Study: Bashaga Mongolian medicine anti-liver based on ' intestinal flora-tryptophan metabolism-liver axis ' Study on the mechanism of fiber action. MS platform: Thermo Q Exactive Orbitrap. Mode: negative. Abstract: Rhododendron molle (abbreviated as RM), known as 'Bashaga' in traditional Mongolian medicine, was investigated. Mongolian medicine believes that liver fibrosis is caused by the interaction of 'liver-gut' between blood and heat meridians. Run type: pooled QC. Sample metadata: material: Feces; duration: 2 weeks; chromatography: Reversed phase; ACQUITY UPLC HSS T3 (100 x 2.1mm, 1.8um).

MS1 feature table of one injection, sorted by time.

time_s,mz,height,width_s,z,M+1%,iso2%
450,505.3171,2.9e4,28,-,-,-
450,217.8772,2.6e4,22,-,-,-
452,255.8219,1.4e5,68,-,-,-
452,143.9378,9.7e4,85,-,-,-
452,477.3070,7.5e4,11,-,-,-
452,370.8389,7.4e4,33,-,-,-
452,507.3323,7.1e4,22,-,-,-
452,453.3004,6.5e4,15,-,-,-
452,221.8419,5.6e4,39,-,-,-
452,335.8616,5.5e4,39,-,-,-
452,259.8161,5.3e4,17,-,-,-
452,249.8487,4.9e4,76,-,-,-
452,299.2591,3.7e4,11,-,-,-
452,279.8481,3.3e4,17,-,-,-
452,524.3501,3.2e4,13,-,-,-
454,395.1526,3.1e5,9,-,-,-
454,481.3537,2.1e5,11,-,-,-
454,537.2891,1.6e5,20,1,38,-
454,334.8633,1.4e5,50,-,-,-
454,493.3016,1.4e5,9,-,-,-
454,425.2310,1.2e5,9,-,-,-
454,420.0928,9.9e4,9,-,-,-
454,659.5096,9.6e4,13,1,50,-
454,241.8938,7.2e4,17,-,-,-
454,523.3636,6.4e4,61,-,-,-
454,522.3351,5.4e4,15,-,-,-
454,420.8411,4.9e4,76,-,-,-
454,218.8680,4.4e4,41,-,-,-
454,341.8361,4.3e4,24,-,-,-
454,635.1891,2.8e4,26,-,-,-
454,499.7805,2.2e4,20,-,-,-
456,429.2970,3.6e5,11,1,22,-
456,313.2384,1.3e5,9,-,-,-
456,251.1651,8.6e4,9,-,-,-
456,476.7758,5.2e4,37,-,-,-
456,552.7229,3.0e4,17,-,-,-
456,296.8511,2.9e4,30,-,-,-
456,131.0701,2.7e4,30,-,-,-
456,148.9417,2.5e4,24,-,-,-
456,279.8609,2.4e4,24,-,-,-
